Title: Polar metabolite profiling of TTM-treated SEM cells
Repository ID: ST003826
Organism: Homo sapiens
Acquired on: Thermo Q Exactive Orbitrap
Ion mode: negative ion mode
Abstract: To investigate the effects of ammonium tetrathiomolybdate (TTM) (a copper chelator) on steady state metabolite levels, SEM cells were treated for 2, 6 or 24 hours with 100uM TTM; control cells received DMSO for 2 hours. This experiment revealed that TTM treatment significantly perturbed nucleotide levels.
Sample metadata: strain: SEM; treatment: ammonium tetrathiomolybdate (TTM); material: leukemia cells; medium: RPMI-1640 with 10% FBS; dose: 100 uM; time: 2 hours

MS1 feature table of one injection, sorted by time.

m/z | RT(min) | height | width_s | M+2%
260.041 | 9.52 | 3.5e5 | 15 | -
200.028 | 9.52 | 3.5e5 | 44 | -
416.083 | 9.52 | 3.4e5 | 16 | -
264.044 | 9.52 | 3.3e5 | 8 | -
192.051 | 9.54 | 1.5e6 | 38 | -
359.062 | 9.54 | 8.6e5 | 54 | -
139.040 | 9.54 | 7.5e5 | 31 | -
276.053 | 9.54 | 7.0e5 | 10 | -
378.104 | 9.54 | 5.6e5 | 25 | -
326.109 | 9.54 | 5.5e5 | 29 | -
358.077 | 9.54 | 5.4e5 | 23 | -
171.139 | 9.54 | 5.4e5 | 133 | -
140.035 | 9.54 | 4.5e5 | 62 | -
151.040 | 9.54 | 3.9e5 | 37 | -
388.088 | 9.54 | 3.7e5 | 39 | -
223.024 | 9.54 | 3.1e5 | 37 | -
197.009 | 9.56 | 2.9e6 | 23 | -
227.019 | 9.56 | 1.6e6 | 16 | -
329.112 | 9.56 | 1.2e6 | 11 | -
367.088 | 9.56 | 1.2e6 | 26 | -
183.029 | 9.56 | 1.1e6 | 20 | -
286.056 | 9.56 | 7.8e5 | 22 | -
327.035 | 9.56 | 5.3e5 | 61 | -
335.079 | 9.56 | 5.2e5 | 24 | -
311.041 | 9.56 | 5.0e5 | 24 | -
408.114 | 9.56 | 4.4e5 | 25 | -
208.046 | 9.56 | 3.8e5 | 7 | -
350.090 | 9.56 | 3.4e5 | 7 | -
273.025 | 9.58 | 2.3e6 | 17 | -
278.068 | 9.58 | 1.7e6 | 13 | -
162.041 | 9.58 | 1.5e6 | 13 | -
202.035 | 9.58 | 1.3e6 | 14 | -
155.035 | 9.58 | 1.2e6 | 45 | -
146.052 | 9.58 | 1.1e6 | 10 | -
308.079 | 9.58 | 1.0e6 | 11 | -
258.061 | 9.58 | 6.8e5 | 22 | -
337.041 | 9.58 | 6.1e5 | 39 | -
306.064 | 9.58 | 5.3e5 | 20 | -
277.072 | 9.58 | 5.2e5 | 10 | -
158.046 | 9.58 | 5.1e5 | 21 | -
235.065 | 9.58 | 3.7e5 | 17 | -
361.041 | 9.58 | 3.1e5 | 22 | -
262.056 | 9.60 | 3.1e6 | 15 | -
130.051 | 9.60 | 1.9e6 | 12 | -
152.011 | 9.60 | 4.8e5 | 29 | -
156.030 | 9.60 | 4.2e5 | 13 | -
186.040 | 9.60 | 4.2e5 | 21 | -
281.030 | 9.60 | 4.1e5 | 53 | -
342.083 | 9.60 | 3.3e5 | 9 | -
143.071 | 9.60 | 2.6e5 | 6 | -
115.040 | 9.64 | 1.3e6 | 21 | -
213.040 | 9.64 | 7.8e5 | 22 | -
364.088 | 9.64 | 6.4e5 | 25 | -
320.070 | 9.64 | 6.2e5 | 22 | -
435.077 | 9.64 | 5.8e5 | 28 | -
423.114 | 9.64 | 4.4e5 | 18 | -
169.050 | 9.64 | 4.3e5 | 36 | -
303.081 | 9.64 | 3.7e5 | 7 | -
355.067 | 9.64 | 3.6e5 | 9 | -
193.007 | 9.64 | 3.3e5 | 14 | -
209.056 | 9.64 | 3.1e5 | 9 | -
108.045 | 9.64 | 3.1e5 | 13 | -
199.044 | 9.64 | 3.1e5 | 10 | -
244.059 | 9.66 | 3.3e6 | 39 | -
234.061 | 9.66 | 2.9e6 | 39 | -
159.030 | 9.66 | 2.3e6 | 13 | -
131.035 | 9.66 | 1.7e6 | 18 | -
403.051 | 9.66 | 1.2e6 | 17 | -
267.014 | 9.66 | 1.0e6 | 20 | -
214.035 | 9.66 | 1.0e6 | 70 | -
331.030 | 9.66 | 4.9e5 | 30 | -
220.082 | 9.66 | 3.6e5 | 14 | -
109.040 | 9.66 | 3.5e5 | 13 | -
229.958 | 9.66 | 3.2e5 | 7 | -
160.061 | 9.66 | 2.8e5 | 8 | -
308.067 | 9.68 | 2.5e6 | 5 | -
257.981 | 9.68 | 1.8e6 | 5 | -
345.046 | 9.68 | 8.7e5 | 48 | -
122.985 | 9.68 | 4.6e5 | 30 | -
163.113 | 9.68 | 3.4e5 | 58 | -
260.992 | 9.68 | 3.3e5 | 8 | -
591.943 | 9.70 | 1.2e6 | 18 | -
271.056 | 9.70 | 9.2e5 | 15 | -
168.043 | 9.70 | 6.1e5 | 30 | -
547.952 | 9.70 | 6.0e5 | 16 | -
405.084 | 9.70 | 3.0e5 | 5 | -
137.040 | 9.71 | 1.9e6 | 13 | -
525.036 | 9.71 | 5.5e5 | 17 | -
78.959 | 9.71 | 4.4e5 | 37 | -
238.035 | 9.71 | 4.1e5 | 12 | -
412.034 | 9.71 | 3.3e5 | 13 | -
415.070 | 9.71 | 3.0e5 | 31 | -
398.053 | 9.73 | 7.8e5 | 15 | -
686.123 | 9.73 | 7.0e5 | 18 | -
166.014 | 9.73 | 6.8e5 | 22 | -
352.996 | 9.73 | 3.0e5 | 9 | -
135.945 | 9.73 | 2.8e5 | 5 | -
428.064 | 9.73 | 2.2e5 | 8 | -
155.992 | 9.75 | 1.1e6 | 33 | -
364.057 | 9.75 | 1.0e6 | 16 | -
251.024 | 9.75 | 6.5e5 | 9 | -
272.054 | 9.75 | 6.5e5 | 13 | -
362.041 | 9.75 | 5.8e5 | 16 | -
334.059 | 9.75 | 5.7e5 | 10 | -
366.057 | 9.75 | 5.2e5 | 16 | -
332.031 | 9.75 | 3.9e5 | 7 | -
179.035 | 9.75 | 2.8e5 | 10 | -
300.049 | 9.75 | 2.6e5 | 8 | -
338.072 | 9.75 | 2.5e5 | 7 | -
122.024 | 9.77 | 4.7e5 | 82 | -
717.065 | 9.77 | 3.0e5 | 6 | -
397.057 | 9.77 | 2.4e5 | 6 | -
333.027 | 9.79 | 1.3e6 | 13 | -
465.068 | 9.79 | 1.2e6 | 14 | -
118.998 | 9.79 | 1.0e6 | 20 | -
113.024 | 9.79 | 9.3e5 | 39 | -
422.003 | 9.79 | 6.5e5 | 13 | -
588.094 | 9.79 | 4.6e5 | 13 | -
217.016 | 9.79 | 3.4e5 | 8 | -
363.037 | 9.81 | 2.1e6 | 16 | -
425.002 | 9.81 | 1.9e6 | 10 | -
405.028 | 9.81 | 1.7e6 | 13 | -
390.036 | 9.81 | 1.2e6 | 10 | -
332.062 | 9.81 | 1.1e6 | 47 | -
362.053 | 9.81 | 9.5e5 | 13 | -
447.058 | 9.81 | 7.6e5 | 20 | -
461.074 | 9.81 | 7.0e5 | 20 | -
294.993 | 9.81 | 5.2e5 | 13 | -
502.980 | 9.81 | 5.0e5 | 7 | -
383.046 | 9.81 | 4.7e5 | 12 | -
493.064 | 9.81 | 4.5e5 | 10 | -
477.068 | 9.81 | 4.1e5 | 16 | -
237.004 | 9.81 | 3.6e5 | 33 | -
421.098 | 9.81 | 3.4e5 | 28 | -
475.053 | 9.81 | 3.0e5 | 9 | -
463.052 | 9.81 | 2.4e5 | 8 | -
566.113 | 9.83 | 1.2e6 | 12 | -
374.086 | 9.83 | 1.2e6 | 14 | -
80.965 | 9.83 | 9.8e5 | 501 | -
213.001 | 9.83 | 9.3e5 | 12 | -
72.993 | 9.83 | 8.1e5 | 15 | -
291.083 | 9.83 | 3.9e5 | 50 | -
361.057 | 9.83 | 3.5e5 | 12 | -
354.046 | 9.83 | 3.3e5 | 24 | -
290.088 | 9.83 | 3.0e5 | 15 | -
407.095 | 9.83 | 2.2e5 | 8 | -
308.067 | 9.85 | 2.1e6 | 5 | -
249.042 | 9.85 | 1.6e6 | 5 | -
337.058 | 9.85 | 1.0e6 | 9 | -
227.201 | 9.85 | 3.7e5 | 10 | -
189.004 | 9.85 | 3.6e5 | 12 | -
273.072 | 9.85 | 3.4e5 | 21 | -
86.025 | 9.85 | 3.0e5 | 23 | -
191.010 | 9.85 | 2.9e5 | 8 | -
290.944 | 9.85 | 2.1e5 | 9 | -
363.073 | 9.87 | 1.5e6 | 13 | -
230.030 | 9.87 | 1.4e6 | 18 | -
126.019 | 9.87 | 7.8e5 | 20 | -
144.030 | 9.87 | 6.0e5 | 24 | -
123.045 | 9.87 | 3.0e5 | 20 | -
234.025 | 9.87 | 2.9e5 | 20 | -
125.024 | 9.89 | 2.7e6 | 17 | -
185.009 | 9.89 | 2.2e6 | 15 | -
319.030 | 9.89 | 1.6e6 | 16 | -
257.981 | 9.89 | 1.3e6 | 7 | -
181.014 | 9.89 | 9.0e5 | 39 | -
97.029 | 9.89 | 6.2e5 | 16 | -
469.083 | 9.89 | 4.1e5 | 15 | -
191.056 | 9.89 | 3.2e5 | 21 | -
209.009 | 9.89 | 3.1e5 | 15 | -
225.004 | 9.89 | 3.1e5 | 12 | -
467.103 | 9.89 | 2.4e5 | 13 | -
275.059 | 9.91 | 2.6e6 | 18 | -
285.025 | 9.91 | 1.0e6 | 44 | -
308.079 | 9.91 | 8.3e5 | 21 | -
176.056 | 9.91 | 7.2e5 | 31 | -
481.039 | 9.91 | 6.2e5 | 18 | -
487.099 | 9.91 | 3.4e5 | 10 | -
446.032 | 9.91 | 2.6e5 | 9 | -
146.024 | 9.91 | 2.4e5 | 23 | -
160.025 | 9.93 | 9.4e5 | 14 | -
279.939 | 9.93 | 9.3e5 | 21 | -
111.045 | 9.93 | 6.4e5 | 17 | -
469.119 | 9.93 | 6.4e5 | 14 | -
88.040 | 9.93 | 6.1e5 | 15 | -
366.075 | 9.93 | 2.5e5 | 28 | -
266.088 | 9.93 | 2.4e5 | 20 | -
163.073 | 9.93 | 2.3e5 | 15 | -
322.979 | 9.93 | 2.0e5 | 16 | -
119.035 | 9.94 | 1.9e6 | 15 | -
218.066 | 9.94 | 8.3e5 | 16 | -
186.953 | 9.94 | 3.3e5 | 14 | -
341.108 | 9.94 | 3.0e5 | 14 | -
393.104 | 9.94 | 2.8e5 | 16 | -
223.045 | 9.96 | 3.2e6 | 14 | -
204.051 | 9.96 | 1.4e6 | 25 | -
248.077 | 9.96 | 6.8e5 | 22 | -
378.065 | 9.96 | 3.1e5 | 21 | -
394.070 | 9.96 | 2.8e5 | 13 | -
392.083 | 9.96 | 2.8e5 | 29 | -
318.046 | 9.96 | 2.1e5 | 23 | -
414.067 | 9.98 | 1.5e6 | 44 | -
329.051 | 9.98 | 1.4e6 | 28 | -
256.046 | 9.98 | 1.3e6 | 24 | -
423.078 | 9.98 | 1.3e6 | 27 | -
375.074 | 9.98 | 1.2e6 | 15 | -
168.030 | 9.98 | 1.2e6 | 52 | -
220.046 | 9.98 | 8.7e5 | 45 | -
303.072 | 9.98 | 7.6e5 | 51 | -
98.025 | 9.98 | 6.5e5 | 43 | -
338.089 | 9.98 | 6.3e5 | 16 | -
116.035 | 9.98 | 4.3e5 | 69 | -
276.060 | 9.98 | 4.1e5 | 18 | -
297.025 | 9.98 | 4.1e5 | 67 | -
206.030 | 9.98 | 3.5e5 | 13 | -
486.122 | 9.98 | 3.4e5 | 10 | -
362.072 | 9.98 | 3.4e5 | 30 | -
360.093 | 9.98 | 2.9e5 | 18 | -
481.540 | 9.98 | 2.8e5 | 12 | -
124.004 | 9.98 | 2.5e5 | 20 | -
325.067 | 9.98 | 2.4e5 | 12 | -
385.041 | 9.98 | 2.4e5 | 14 | -
400.088 | 9.98 | 2.3e5 | 14 | -
322.067 | 9.98 | 2.3e5 | 10 | -
466.100 | 9.98 | 2.2e5 | 8 | -
479.103 | 9.98 | 2.0e5 | 14 | -
222.061 | 10.00 | 3.2e6 | 18 | -
357.046 | 10.00 | 1.5e6 | 24 | -
337.105 | 10.00 | 1.4e6 | 18 | -
303.035 | 10.00 | 1.3e6 | 52 | -
302.533 | 10.00 | 1.2e6 | 13 | -
347.122 | 10.00 | 7.2e5 | 17 | -
442.120 | 10.00 | 7.2e5 | 16 | -
228.015 | 10.00 | 6.9e5 | 16 | -
351.102 | 10.00 | 6.0e5 | 15 | -
253.035 | 10.00 | 4.0e5 | 30 | -
408.114 | 10.00 | 3.1e5 | 24 | -
329.120 | 10.00 | 3.0e5 | 9 | -
388.088 | 10.00 | 2.9e5 | 18 | -
447.077 | 10.00 | 2.7e5 | 39 | -
406.099 | 10.00 | 2.6e5 | 16 | -
464.104 | 10.00 | 2.3e5 | 12 | -
165.053 | 10.00 | 1.9e5 | 8 | -
336.109 | 10.02 | 3.6e5 | 16 | -
613.141 | 10.02 | 3.5e5 | 12 | -
323.028 | 10.02 | 3.1e5 | 13 | -
429.067 | 10.02 | 2.4e5 | 13 | -
224.020 | 10.02 | 2.3e5 | 20 | -
339.035 | 10.02 | 2.2e5 | 10 | -
151.040 | 10.02 | 2.2e5 | 29 | -
186.038 | 10.04 | 6.7e5 | 18 | -
268.030 | 10.04 | 5.4e5 | 18 | -
164.049 | 10.04 | 4.5e5 | 21 | -
163.017 | 10.04 | 3.4e5 | 8 | -
434.094 | 10.04 | 2.7e5 | 15 | -
219.014 | 10.06 | 1.0e6 | 14 | -
435.095 | 10.06 | 3.6e5 | 14 | -
333.082 | 10.06 | 3.0e5 | 22 | -
390.104 | 10.06 | 2.5e5 | 14 | -
288.044 | 10.06 | 2.4e5 | 27 | -
228.051 | 10.08 | 3.0e6 | 17 | -
336.074 | 10.08 | 1.5e6 | 10 | -
321.064 | 10.08 | 1.3e6 | 20 | -
73.029 | 10.08 | 7.0e5 | 16 | -
284.041 | 10.08 | 5.2e5 | 47 | -
348.056 | 10.08 | 5.1e5 | 24 | -
168.990 | 10.08 | 4.8e5 | 9 | -
265.075 | 10.08 | 4.6e5 | 32 | -
258.038 | 10.08 | 4.0e5 | 9 | -
361.017 | 10.08 | 3.9e5 | 8 | -
375.092 | 10.08 | 3.8e5 | 25 | -
279.071 | 10.08 | 3.7e5 | 25 | -
370.078 | 10.08 | 3.3e5 | 18 | -
398.072 | 10.08 | 3.1e5 | 7 | -
212.056 | 10.08 | 2.9e5 | 39 | -
109.029 | 10.08 | 2.9e5 | 23 | -
427.109 | 10.08 | 2.6e5 | 14 | -
252.072 | 10.10 | 2.0e6 | 16 | -
290.051 | 10.10 | 1.7e6 | 20 | -
225.040 | 10.10 | 5.1e5 | 20 | -
123.902 | 10.10 | 3.8e5 | 62 | -
232.018 | 10.10 | 3.6e5 | 20 | -
100.985 | 10.10 | 3.1e5 | 122 | -
210.040 | 10.10 | 2.8e5 | 24 | -
438.125 | 10.10 | 2.6e5 | 12 | -
421.062 | 10.10 | 2.5e5 | 10 | -
210.004 | 10.10 | 2.3e5 | 12 | -
453.088 | 10.12 | 4.2e5 | 18 | -
428.064 | 10.12 | 3.6e5 | 17 | -
416.083 | 10.12 | 2.0e5 | 9 | -
341.072 | 10.14 | 1.8e6 | 24 | -
316.067 | 10.14 | 1.1e6 | 17 | -
307.030 | 10.14 | 5.0e5 | 30 | -
202.072 | 10.14 | 4.6e5 | 24 | -
294.082 | 10.14 | 4.2e5 | 55 | -
218.038 | 10.14 | 3.9e5 | 14 | -
189.004 | 10.14 | 2.4e5 | 12 | -
280.067 | 10.16 | 2.6e6 | 13 | -
250.056 | 10.16 | 2.4e6 | 25 | -
363.056 | 10.16 | 1.9e6 | 20 | -
193.014 | 10.16 | 1.4e6 | 10 | -
351.074 | 10.16 | 3.9e5 | 27 | -
363.996 | 10.16 | 2.3e5 | 20 | -
291.072 | 10.18 | 1.3e6 | 13 | -
230.067 | 10.18 | 4.8e5 | 17 | -
169.007 | 10.18 | 2.4e5 | 28 | -
130.022 | 10.18 | 2.0e5 | 5 | -
209.009 | 10.19 | 2.1e5 | 15 | -
380.064 | 10.21 | 1.8e6 | 9 | -
189.040 | 10.21 | 1.6e6 | 15 | -
379.069 | 10.21 | 5.3e5 | 9 | -
340.067 | 10.21 | 3.2e5 | 17 | -
195.029 | 10.21 | 3.0e5 | 55 | -
190.072 | 10.21 | 2.1e5 | 23 | -
384.057 | 10.23 | 3.3e6 | 15 | -
111.008 | 10.23 | 9.0e5 | 12 | -
243.014 | 10.23 | 7.2e5 | 19 | -
407.027 | 10.23 | 5.4e5 | 7 | -
213.004 | 10.23 | 3.8e5 | 20 | -
481.063 | 10.23 | 3.5e5 | 15 | -
247.030 | 10.23 | 3.3e5 | 16 | -
433.062 | 10.23 | 2.5e5 | 24 | -
377.012 | 10.23 | 2.5e5 | 13 | -
437.073 | 10.23 | 2.3e5 | 13 | -
240.014 | 10.23 | 2.2e5 | 20 | -
278.057 | 10.25 | 1.6e6 | 3 | -
444.058 | 10.25 | 8.6e5 | 19 | -
339.056 | 10.25 | 6.7e5 | 27 | -
138.986 | 10.25 | 2.3e5 | 12 | -
350.089 | 10.27 | 3.7e5 | 21 | -
207.002 | 10.27 | 3.7e5 | 10 | -
347.040 | 10.27 | 2.9e5 | 10 | -
189.021 | 10.27 | 2.5e5 | 16 | -
282.082 | 10.29 | 1.0e6 | 16 | -
163.018 | 10.29 | 5.2e5 | 42 | -
501.072 | 10.29 | 3.6e5 | 17 | -
215.067 | 10.29 | 3.3e5 | 13 | -
620.085 | 10.29 | 2.8e5 | 8 | -
244.970 | 10.29 | 2.5e5 | 9 | -
393.048 | 10.31 | 4.1e5 | 15 | -
509.058 | 10.31 | 2.9e5 | 22 | -
142.014 | 10.31 | 2.0e5 | 10 | -
228.996 | 10.33 | 1.4e6 | 16 | -
456.992 | 10.33 | 4.6e5 | 14 | -
507.043 | 10.33 | 4.3e5 | 13 | -
497.058 | 10.33 | 3.7e5 | 12 | -
534.969 | 10.33 | 3.2e5 | 9 | -
266.998 | 10.33 | 3.2e5 | 30 | -
394.975 | 10.33 | 2.9e5 | 10 | -
443.063 | 10.33 | 2.5e5 | 17 | -
390.080 | 10.33 | 2.4e5 | 10 | -
437.018 | 10.35 | 2.6e6 | 14 | -
118.998 | 10.35 | 1.0e6 | 16 | -
419.046 | 10.35 | 9.7e5 | 16 | -
438.981 | 10.35 | 5.2e5 | 12 | -
452.993 | 10.35 | 3.6e5 | 12 | -
85.999 | 10.35 | 3.0e5 | 70 | -
306.939 | 10.35 | 2.1e5 | 14 | -
244.939 | 10.35 | 2.0e5 | 10 | -
371.062 | 10.35 | 2.0e5 | 10 | -
154.942 | 10.35 | 1.9e5 | 10 | -
260.041 | 10.37 | 2.3e6 | 20 | -
598.102 | 10.37 | 7.1e5 | 12 | -
118.051 | 10.37 | 6.7e5 | 19 | -
453.993 | 10.37 | 5.0e5 | 12 | -
310.988 | 10.37 | 4.6e5 | 19 | -
499.056 | 10.37 | 3.7e5 | 14 | -
277.019 | 10.37 | 2.8e5 | 20 | -
204.999 | 10.37 | 2.6e5 | 16 | -
234.033 | 10.37 | 2.2e5 | 16 | -
394.099 | 10.37 | 2.1e5 | 16 | -
352.088 | 10.37 | 2.0e5 | 9 | -
324.093 | 10.37 | 1.9e5 | 9 | -
312.093 | 10.39 | 8.2e5 | 20 | -
459.000 | 10.39 | 6.1e5 | 14 | -
140.012 | 10.39 | 5.0e5 | 22 | -
154.981 | 10.39 | 3.6e5 | 15 | -
171.066 | 10.39 | 2.4e5 | 44 | -
322.980 | 10.39 | 2.0e5 | 16 | -
426.954 | 10.39 | 2.0e5 | 14 | -
139.023 | 10.39 | 2.0e5 | 9 | -
97.029 | 10.41 | 7.3e5 | 10 | -
135.945 | 10.41 | 2.5e5 | 51 | -
366.104 | 10.41 | 2.0e5 | 12 | -
176.020 | 10.41 | 2.0e5 | 7 | -
388.965 | 10.41 | 2.0e5 | 14 | -
210.004 | 10.43 | 2.9e5 | 15 | -
229.011 | 10.43 | 2.8e5 | 12 | -
251.040 | 10.45 | 2.9e6 | 34 | -
233.030 | 10.45 | 2.2e6 | 61 | -
413.057 | 10.45 | 5.5e5 | 12 | -
264.044 | 10.45 | 4.3e5 | 53 | -
261.108 | 10.45 | 3.9e5 | 12 | -
480.981 | 10.45 | 3.5e5 | 15 | -
262.028 | 10.45 | 2.1e5 | 14 | -
203.019 | 10.46 | 2.1e6 | 28 | -
407.083 | 10.46 | 1.5e6 | 25 | -
302.051 | 10.46 | 1.2e6 | 20 | -
225.004 | 10.46 | 7.3e5 | 10 | -
127.040 | 10.46 | 6.5e5 | 17 | -
